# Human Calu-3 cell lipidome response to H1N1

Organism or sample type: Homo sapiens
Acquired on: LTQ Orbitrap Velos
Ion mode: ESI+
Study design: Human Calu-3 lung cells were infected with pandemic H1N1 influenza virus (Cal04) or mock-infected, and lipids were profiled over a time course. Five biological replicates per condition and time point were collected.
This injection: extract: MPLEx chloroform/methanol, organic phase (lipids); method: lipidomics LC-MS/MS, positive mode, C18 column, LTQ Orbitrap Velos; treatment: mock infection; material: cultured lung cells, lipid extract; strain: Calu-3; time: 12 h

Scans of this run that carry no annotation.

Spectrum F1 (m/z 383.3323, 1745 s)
109.1229 = 2, 111.1013 = 2, 139.0573 = 2, 171.1309 = 4, 201.1496 = 4, 203.2378 = 2, 230.1110 = 3, 239.2056 = 2
257.2683 = 2, 303.8287 = 4, 311.3072 = 2, 321.1990 = 2, 326.8346 = 5, 341.3336 = 2, 353.7367 = 2, 365.3307 = 21
366.3877 = 11, 383.3287 = 100

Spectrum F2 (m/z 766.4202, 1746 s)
124.9993 = 6, 133.0855 = 5, 133.8444 = 3, 146.9818 = 9, 147.1567 = 3, 172.8858 = 3, 184.0732 = 100, 191.8386 = 3
219.1750 = 3, 247.2069 = 5, 327.1739 = 18, 328.1783 = 14, 384.3618 = 3, 399.7536 = 3, 535.8149 = 3, 668.4749 = 26
710.9542 = 4, 730.6291 = 4

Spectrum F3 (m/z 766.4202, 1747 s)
184.0814 = 15, 431.1628 = 8, 455.2732 = 9, 482.3916 = 10, 548.3743 = 32, 624.9637 = 6, 625.7087 = 8, 667.6096 = 12
668.5876 = 100, 703.4858 = 6, 705.4213 = 11, 706.5381 = 11, 707.5007 = 29, 708.4893 = 9, 722.3066 = 8, 747.9111 = 7
748.7234 = 17, 749.5819 = 48

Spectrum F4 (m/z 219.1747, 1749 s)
99.0942 = 9, 111.0231 = 8, 121.0701 = 10, 123.1418 = 16, 137.1028 = 7, 145.1179 = 62, 155.1769 = 6, 159.0647 = 30
160.8515 = 8, 163.1883 = 76, 177.2215 = 22, 187.0102 = 5, 191.2281 = 13, 201.2237 = 100, 202.1915 = 13, 203.1499 = 46
203.8506 = 13

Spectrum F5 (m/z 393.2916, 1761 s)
109.1004 = 7, 111.1113 = 6, 128.9538 = 7, 149.0234 = 67, 150.0268 = 41, 151.0289 = 19, 155.0105 = 15, 217.0179 = 17
219.1748 = 19, 233.1371 = 6, 282.2788 = 6, 332.0678 = 6, 337.0245 = 57, 380.8409 = 6, 393.2974 = 100

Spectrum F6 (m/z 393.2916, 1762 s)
113.1280 = 13, 154.9558 = 16, 247.1576 = 8, 261.9401 = 64, 263.1558 = 31, 281.1638 = 27, 291.2918 = 14, 307.9148 = 12
333.2531 = 13, 335.3861 = 8, 337.1095 = 33, 347.3685 = 12, 351.3146 = 7, 357.2892 = 13, 375.2438 = 100, 376.3102 = 12
378.4441 = 13, 384.1523 = 7

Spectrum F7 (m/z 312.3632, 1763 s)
109.0674 = 3, 123.1127 = 4, 124.0569 = 5, 139.1343 = 4, 151.1162 = 4, 165.1619 = 3, 179.1513 = 3, 221.1488 = 4
222.2520 = 3, 238.2190 = 3, 239.2251 = 18, 240.1655 = 100, 253.2058 = 5, 256.3091 = 26, 268.1864 = 4, 270.0672 = 3
294.1455 = 20, 295.1989 = 12

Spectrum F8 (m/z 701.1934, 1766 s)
184.0745 = 2, 191.1668 = 6, 201.2318 = 5, 209.0567 = 19, 219.1322 = 4, 237.1946 = 10, 482.3417 = 8, 501.5658 = 3
517.2848 = 3, 547.0129 = 2, 641.2687 = 8, 642.5300 = 7, 657.2352 = 3, 673.1874 = 100, 682.6061 = 7, 683.4599 = 12
684.5497 = 2, 686.6779 = 2

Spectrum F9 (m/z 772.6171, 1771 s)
184.0121 = 13, 265.2000 = 2, 309.2006 = 5, 341.3288 = 6, 353.2916 = 2, 503.3683 = 4, 667.6875 = 2, 754.5388 = 5
755.6226 = 100

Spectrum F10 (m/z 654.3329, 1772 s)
311.2605 = 36, 370.1467 = 17, 474.9978 = 18, 482.3910 = 17, 484.5376 = 16, 538.5576 = 22, 549.4056 = 19, 569.1328 = 26
594.4110 = 21, 596.1962 = 40, 597.0873 = 18, 598.3367 = 69, 610.2915 = 23, 615.9825 = 16, 618.6355 = 26, 636.4918 = 100
637.2919 = 93, 638.2388 = 19

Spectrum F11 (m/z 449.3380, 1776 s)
123.0622 = 21, 141.1313 = 28, 243.0141 = 60, 331.2553 = 14, 337.2026 = 13, 364.8631 = 15, 389.2823 = 55, 393.2396 = 62
403.2669 = 22, 405.2575 = 22, 407.9721 = 12, 413.3405 = 33, 414.0194 = 12, 417.3050 = 22, 431.4961 = 100, 432.3557 = 24
433.1350 = 18, 444.1156 = 16

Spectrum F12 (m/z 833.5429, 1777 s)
90.0135 = 3, 163.1118 = 5, 184.0731 = 100, 185.0769 = 15, 219.1745 = 19, 238.8898 = 3, 277.7043 = 3, 285.8871 = 3
374.7716 = 3, 392.1018 = 3, 409.3279 = 3, 500.3417 = 3, 571.7485 = 3, 637.5408 = 3, 664.9369 = 3, 667.6047 = 3
746.4800 = 10, 803.2825 = 3

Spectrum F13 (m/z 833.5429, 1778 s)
184.0718 = 13, 315.2224 = 8, 465.3272 = 10, 648.2561 = 11, 686.3489 = 21, 704.4629 = 100, 742.6703 = 17, 745.7579 = 15
746.6454 = 42, 760.4023 = 40, 770.8239 = 14, 773.3857 = 17, 774.5958 = 14, 775.5302 = 18, 805.4989 = 12, 813.4774 = 9
815.4539 = 38, 816.3538 = 19

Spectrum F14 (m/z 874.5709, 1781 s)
181.9951 = 6, 184.0730 = 100, 239.9534 = 7, 242.0070 = 7, 279.7438 = 6, 353.3589 = 6, 435.7864 = 6, 689.6388 = 11
787.4409 = 10

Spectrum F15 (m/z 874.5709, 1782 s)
184.0522 = 18, 483.3568 = 12, 541.7300 = 11, 590.2503 = 11, 591.3502 = 14, 647.4072 = 11, 689.7075 = 100, 776.5461 = 19
779.2695 = 14, 787.5754 = 57, 789.3845 = 38, 814.5144 = 30, 815.6011 = 70, 822.7628 = 27, 838.5773 = 16, 843.8767 = 11
856.5073 = 58, 857.1259 = 12

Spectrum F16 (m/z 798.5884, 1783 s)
184.0902 = 8, 208.0555 = 5, 492.8711 = 3, 591.6970 = 25, 613.8773 = 7, 653.5202 = 4, 668.5785 = 3, 711.6672 = 12
713.4144 = 4, 738.7369 = 3, 739.6713 = 19, 740.5627 = 3, 754.5244 = 6, 765.5227 = 5, 768.7604 = 3, 780.7185 = 12
781.4116 = 7, 798.5970 = 100

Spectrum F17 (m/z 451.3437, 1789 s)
119.0856 = 51, 148.1010 = 15, 174.1486 = 100, 199.0367 = 82, 205.8891 = 14, 244.9979 = 93, 308.9521 = 16, 323.0381 = 14
323.0640 = 12, 327.6660 = 14, 366.8849 = 19, 392.2844 = 18

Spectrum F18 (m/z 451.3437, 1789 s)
169.1688 = 10, 213.1478 = 6, 215.0786 = 6, 244.9683 = 76, 293.2826 = 6, 333.1426 = 11, 345.2730 = 8, 363.4182 = 11
371.2982 = 8, 391.3443 = 18, 395.0569 = 57, 409.1895 = 15, 410.1479 = 7, 415.3285 = 10, 433.3718 = 100, 434.4271 = 23
435.1111 = 14, 442.8273 = 10

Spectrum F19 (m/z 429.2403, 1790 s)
98.9844 = 100, 149.0447 = 2, 159.0815 = 2, 208.9532 = 49, 318.9223 = 8, 341.0176 = 6, 359.0283 = 11, 370.9636 = 4
371.9594 = 3

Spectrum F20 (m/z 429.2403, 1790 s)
208.9095 = 6, 298.2267 = 2, 317.1853 = 3, 318.8519 = 100, 341.0760 = 29, 345.2721 = 2, 411.2195 = 12, 429.2448 = 47

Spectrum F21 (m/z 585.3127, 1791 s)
301.0670 = 16, 327.1577 = 12, 329.2493 = 13, 371.2792 = 13, 379.3323 = 22, 453.4796 = 16, 461.4241 = 98, 467.3709 = 13
491.0307 = 14, 497.4186 = 17, 524.4631 = 30, 525.3221 = 20, 526.4875 = 20, 541.3018 = 15, 566.5747 = 26, 567.4912 = 100
568.4533 = 29, 575.5447 = 20

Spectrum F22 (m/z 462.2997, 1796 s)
120.9820 = 11, 121.9774 = 3, 137.0009 = 41, 138.9928 = 18, 148.9883 = 2, 162.0087 = 100, 163.0039 = 31, 178.0274 = 98
179.0351 = 59, 179.9953 = 2

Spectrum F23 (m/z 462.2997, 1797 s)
121.0397 = 18, 122.0130 = 10, 162.0513 = 22, 163.1707 = 13, 178.0124 = 100, 178.9738 = 17, 220.9250 = 10, 307.7443 = 10
367.3948 = 15, 374.3691 = 13, 397.3171 = 20, 407.1915 = 19, 412.2045 = 27, 416.3103 = 11, 421.2531 = 22, 443.3784 = 9
444.7772 = 29, 453.1865 = 43

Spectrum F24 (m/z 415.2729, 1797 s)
171.0053 = 4, 172.0084 = 3, 189.0157 = 6, 190.0192 = 5, 191.0211 = 1, 301.1412 = 18, 302.1447 = 40, 303.1472 = 18
415.2726 = 100

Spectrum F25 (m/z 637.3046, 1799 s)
147.1168 = 2, 330.2460 = 2, 337.0235 = 10, 393.0861 = 21, 469.1174 = 6, 525.1799 = 44, 581.2425 = 100, 637.3040 = 13

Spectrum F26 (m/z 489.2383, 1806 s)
263.3129 = 5, 317.0857 = 3, 369.2361 = 3, 377.2343 = 2, 429.2797 = 5, 432.2408 = 2, 433.2484 = 3, 441.2849 = 3
458.3233 = 6, 469.2822 = 3, 470.3907 = 11, 471.3760 = 9, 472.4531 = 5, 485.3179 = 8, 486.2622 = 21, 487.2517 = 100

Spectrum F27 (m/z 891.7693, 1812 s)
491.2647 = 40, 510.4660 = 24, 607.3008 = 91, 627.4606 = 16, 709.7430 = 17, 757.9252 = 15, 793.7085 = 15, 803.6633 = 33
804.5560 = 38, 813.8651 = 15, 831.6899 = 57, 832.6353 = 100, 833.5488 = 33, 837.7765 = 15, 848.5181 = 32, 862.8871 = 15
873.6270 = 67, 874.5311 = 17

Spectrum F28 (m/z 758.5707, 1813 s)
184.0197 = 100, 281.0103 = 10, 341.0927 = 3, 355.0643 = 2, 429.0375 = 7, 503.1595 = 11, 504.2929 = 3, 604.6870 = 3
617.5635 = 2, 698.4691 = 3, 699.5028 = 9, 700.5472 = 2, 740.6292 = 13, 741.4716 = 3

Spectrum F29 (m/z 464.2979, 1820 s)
122.9803 = 9, 123.9755 = 3, 137.0009 = 3, 138.9991 = 40, 140.9910 = 15, 162.0089 = 5, 164.0069 = 95, 165.0021 = 25
178.0275 = 6, 179.0371 = 2, 180.0257 = 100, 181.0334 = 54, 181.9936 = 2

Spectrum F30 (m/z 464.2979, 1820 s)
122.9580 = 2, 138.9498 = 17, 161.9836 = 2, 163.0865 = 3, 163.9635 = 35, 164.9286 = 2, 178.0865 = 7, 179.0499 = 7
179.9684 = 100, 180.9952 = 11, 405.3328 = 2, 406.2511 = 2, 419.3689 = 2, 422.2520 = 2, 446.3332 = 4, 447.3040 = 3

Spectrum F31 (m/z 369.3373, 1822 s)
85.0454 = 61, 135.1349 = 23, 147.1303 = 21, 175.2265 = 19, 203.1895 = 21, 215.1715 = 20, 243.2529 = 38, 247.2771 = 25
257.3225 = 15, 259.3005 = 15, 267.2293 = 59, 273.2928 = 16, 309.2926 = 56, 313.3271 = 29, 327.1313 = 100, 339.3527 = 35
340.1330 = 18, 351.3528 = 85

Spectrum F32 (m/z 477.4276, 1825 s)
261.1376 = 8, 323.3076 = 7, 351.2020 = 7, 366.3814 = 6, 415.3887 = 8, 417.4534 = 13, 418.4704 = 7, 419.3345 = 19
420.9278 = 9, 435.3295 = 13, 436.2236 = 7, 441.3594 = 9, 442.2781 = 8, 445.4328 = 6, 459.4045 = 68, 460.3641 = 41
468.9287 = 8, 477.4303 = 100

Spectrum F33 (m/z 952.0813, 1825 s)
112.0511 = 5, 115.0755 = 10, 143.0700 = 17, 148.9613 = 4, 161.0829 = 3, 250.9523 = 4, 274.9683 = 8, 286.9913 = 8
329.2421 = 10, 330.2449 = 6, 339.2854 = 4, 456.0571 = 3, 485.1994 = 6, 499.2135 = 5, 556.1808 = 3, 667.4064 = 5
669.4178 = 100, 747.5063 = 3

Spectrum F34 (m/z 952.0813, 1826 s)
286.9263 = 11, 485.2014 = 8, 499.1122 = 11, 527.3345 = 12, 549.5980 = 10, 583.3503 = 7, 613.3991 = 37, 645.4325 = 14
667.3229 = 21, 669.4539 = 100, 687.7222 = 15, 691.5186 = 9, 809.8711 = 9, 891.8855 = 8, 907.4241 = 7, 933.8992 = 52
935.0446 = 95, 935.9460 = 8

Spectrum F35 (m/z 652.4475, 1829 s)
133.0863 = 5, 162.2012 = 2, 174.8959 = 2, 184.0731 = 22, 184.9633 = 21, 198.9788 = 4, 212.9932 = 4, 227.0103 = 3
367.1700 = 3, 367.9698 = 5, 369.1822 = 100, 385.2946 = 4, 386.2931 = 6, 387.9412 = 2, 404.3083 = 3, 480.1311 = 2
547.3049 = 2, 613.7241 = 2

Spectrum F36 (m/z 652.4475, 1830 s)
184.9432 = 20, 226.9907 = 20, 240.9846 = 9, 255.0443 = 9, 269.0705 = 10, 311.2882 = 11, 329.1665 = 7, 346.2007 = 8
367.2276 = 19, 368.2405 = 28, 369.1757 = 66, 565.1188 = 11, 567.2554 = 11, 585.6177 = 7, 593.9768 = 12, 609.0027 = 7
634.1389 = 27, 635.2272 = 100

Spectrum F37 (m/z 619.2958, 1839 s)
361.2150 = 3, 417.2213 = 3, 473.2732 = 2, 507.2501 = 4, 533.3074 = 2, 563.2419 = 29, 589.3128 = 40, 619.2899 = 100

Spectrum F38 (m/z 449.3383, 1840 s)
243.1635 = 17, 277.0832 = 14, 279.0854 = 11, 290.1239 = 14, 295.3565 = 15, 317.8851 = 15, 361.2564 = 13, 389.3394 = 28
391.1732 = 36, 393.1003 = 84, 403.4312 = 11, 404.3880 = 22, 405.2329 = 20, 417.2174 = 17, 421.3394 = 16, 431.3415 = 100
432.3539 = 48, 440.2251 = 33

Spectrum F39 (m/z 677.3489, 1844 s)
183.9113 = 25, 407.2878 = 38, 437.3437 = 24, 471.1265 = 40, 557.3034 = 66, 570.5859 = 24, 578.7429 = 34, 579.4874 = 35
589.0330 = 24, 592.3803 = 31, 617.1754 = 73, 633.3004 = 32, 635.7330 = 100, 641.3979 = 27, 658.6404 = 65, 659.4297 = 43
660.6756 = 29, 668.3508 = 60

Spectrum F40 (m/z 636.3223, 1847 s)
329.3351 = 33, 379.2669 = 30, 407.2813 = 32, 464.0793 = 57, 516.3702 = 100, 538.2909 = 96, 547.2907 = 48, 551.1425 = 74
559.7112 = 38, 573.4436 = 35, 576.3481 = 67, 580.6188 = 81, 591.5019 = 68, 593.3805 = 41, 608.4062 = 29, 618.2044 = 79
619.2571 = 69, 620.0255 = 44

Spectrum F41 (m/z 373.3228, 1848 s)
112.0378 = 4, 129.0185 = 25, 130.0348 = 9, 131.0866 = 11, 147.0814 = 18, 147.9865 = 14, 149.0346 = 13, 187.0552 = 4
241.2344 = 10, 242.0792 = 23, 243.0864 = 19, 259.1355 = 29, 260.1349 = 83, 261.0729 = 100, 285.0949 = 3, 313.1799 = 3
355.2689 = 25, 357.1805 = 5

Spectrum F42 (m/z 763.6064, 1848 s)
113.9526 = 3, 184.0731 = 100, 185.0767 = 22, 186.0778 = 8, 223.2774 = 3, 325.1621 = 3, 435.1940 = 4, 533.8950 = 3
665.4546 = 38

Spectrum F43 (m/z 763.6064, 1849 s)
184.0417 = 3, 393.2794 = 100, 546.3539 = 2, 578.5443 = 19, 622.5707 = 3, 665.5643 = 16, 703.2384 = 3, 745.5140 = 7
746.5479 = 5

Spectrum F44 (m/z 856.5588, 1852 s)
184.0417 = 67, 508.4554 = 12, 624.4034 = 12, 638.4674 = 17, 720.1705 = 11, 742.4242 = 12, 758.6311 = 13, 769.5562 = 100
770.4537 = 14, 771.4469 = 27, 772.3671 = 28, 791.7096 = 12, 796.5763 = 15, 797.6577 = 29, 799.9888 = 12, 820.7588 = 13
838.7620 = 33, 839.6971 = 39

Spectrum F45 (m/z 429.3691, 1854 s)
98.9842 = 100, 149.0451 = 4, 208.9529 = 60, 318.9218 = 12, 341.0175 = 7, 359.0277 = 12, 361.9618 = 5, 370.9628 = 9
371.9592 = 5

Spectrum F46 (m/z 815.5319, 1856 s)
184.0927 = 25, 431.2071 = 25, 435.2576 = 9, 503.3058 = 9, 505.3804 = 100, 517.2360 = 17, 612.3729 = 12, 643.6321 = 10
660.4410 = 13, 705.2605 = 9, 716.4144 = 9, 717.6302 = 19, 730.2511 = 23, 755.4218 = 13, 756.5283 = 27, 797.8262 = 16
798.5957 = 10, 806.6162 = 13

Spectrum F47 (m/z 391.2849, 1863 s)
71.0942 = 7, 113.0978 = 27, 148.9614 = 88, 166.9907 = 19, 233.0974 = 2, 260.9979 = 30, 279.1066 = 100

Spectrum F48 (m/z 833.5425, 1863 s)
107.0492 = 68, 147.0800 = 3, 163.1117 = 100, 184.0730 = 31, 185.0765 = 4, 213.0908 = 14, 219.1742 = 76, 334.1761 = 2
380.1813 = 11, 486.2228 = 27, 498.2228 = 23, 546.2585 = 6, 592.2648 = 15, 746.4703 = 2

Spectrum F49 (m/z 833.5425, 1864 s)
184.0841 = 3, 486.2844 = 3, 591.3118 = 5, 592.2622 = 79, 648.2595 = 100, 650.2565 = 2, 704.3038 = 48, 705.0067 = 3
746.4756 = 3, 815.4554 = 3

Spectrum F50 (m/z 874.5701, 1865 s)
184.0683 = 17, 348.2576 = 7, 508.7864 = 13, 524.5785 = 9, 636.4979 = 10, 684.6218 = 10, 689.7015 = 100, 754.5583 = 9
787.5378 = 38, 789.5275 = 15, 814.4086 = 16, 815.7290 = 40, 817.0643 = 12, 830.4719 = 7, 838.5787 = 15, 856.6709 = 40
857.6013 = 14, 874.5579 = 51

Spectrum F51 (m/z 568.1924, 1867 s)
371.0672 = 37, 507.5606 = 2, 508.4565 = 7, 509.4055 = 4, 510.3420 = 5, 519.1204 = 100, 519.8957 = 2, 533.4149 = 3
549.3748 = 7, 550.4204 = 19, 551.3940 = 13

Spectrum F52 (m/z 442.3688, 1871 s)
170.0095 = 9, 219.1321 = 11, 257.0117 = 8, 270.2417 = 8, 271.1299 = 8, 284.2242 = 15, 310.2740 = 15, 313.1890 = 98
317.0361 = 15, 331.2458 = 8, 366.3709 = 11, 369.1923 = 100, 380.3325 = 9, 382.3410 = 23, 397.3577 = 13, 406.3191 = 16
424.2668 = 58, 425.2744 = 99

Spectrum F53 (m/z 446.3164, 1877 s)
219.2285 = 2, 228.0756 = 100, 229.2546 = 3, 241.1436 = 18, 387.3313 = 2, 403.2492 = 3, 428.3431 = 7, 429.5030 = 10
430.2794 = 3, 431.3197 = 56, 432.3584 = 4

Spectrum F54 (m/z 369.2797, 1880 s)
135.1419 = 14, 147.1451 = 13, 161.1725 = 19, 189.1690 = 16, 197.1404 = 21, 201.2099 = 14, 203.1304 = 23, 219.2054 = 17
229.2329 = 26, 233.2810 = 22, 243.2502 = 47, 257.1889 = 45, 259.1446 = 14, 285.2670 = 19, 287.2630 = 37, 313.2261 = 38
327.0934 = 100, 351.3410 = 62

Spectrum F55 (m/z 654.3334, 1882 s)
255.0776 = 2, 264.2679 = 5, 281.1296 = 4, 282.1338 = 4, 283.1088 = 3, 297.1241 = 2, 311.1407 = 6, 312.1437 = 7
337.1926 = 3, 338.1962 = 4, 367.2030 = 4, 368.2079 = 7, 541.2096 = 4, 542.2132 = 12, 597.2706 = 8, 598.2772 = 55
622.3131 = 2, 654.3401 = 100

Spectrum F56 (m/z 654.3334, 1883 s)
541.3561 = 2, 542.3412 = 4, 597.2845 = 19, 598.3035 = 100, 622.2520 = 5, 636.0797 = 2, 637.5670 = 2

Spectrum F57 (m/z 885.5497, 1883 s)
162.1749 = 4, 184.0730 = 100, 185.0770 = 8, 190.1748 = 4, 226.1392 = 4, 227.2002 = 42, 228.2033 = 18, 285.2216 = 7
341.2489 = 6, 341.3028 = 6, 342.6852 = 3, 376.6777 = 4, 495.6935 = 4, 536.2250 = 4, 675.9464 = 4, 868.0156 = 3

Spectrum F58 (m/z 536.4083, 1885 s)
104.1071 = 12, 124.9997 = 1, 149.0448 = 7, 167.0550 = 2, 181.0259 = 2, 184.0729 = 3, 221.0843 = 2, 223.0633 = 2
239.0954 = 1, 240.0994 = 4, 281.0507 = 12, 299.0614 = 17, 341.0181 = 2, 344.9766 = 2, 359.0281 = 3, 415.0368 = 10
503.1078 = 2, 536.4070 = 100

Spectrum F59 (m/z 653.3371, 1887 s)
184.0728 = 2, 227.0468 = 2, 229.0984 = 1, 255.0781 = 2, 281.1302 = 5, 283.1093 = 8, 297.1250 = 2, 311.1407 = 9
313.1203 = 2, 337.1928 = 6, 339.1717 = 2, 367.2034 = 9, 369.1828 = 2, 447.1695 = 3, 541.2116 = 12, 597.2736 = 57
621.3103 = 2, 653.3373 = 100

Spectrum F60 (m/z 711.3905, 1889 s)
399.1418 = 12, 437.1466 = 12, 505.5221 = 9, 538.3044 = 8, 564.6652 = 9, 579.1034 = 9, 617.4558 = 9, 631.3827 = 10
652.5677 = 10, 653.3699 = 100, 654.3589 = 11, 666.7944 = 10, 676.3601 = 10, 680.4720 = 9, 693.1742 = 59, 693.7975 = 8
694.4261 = 12, 697.6274 = 17
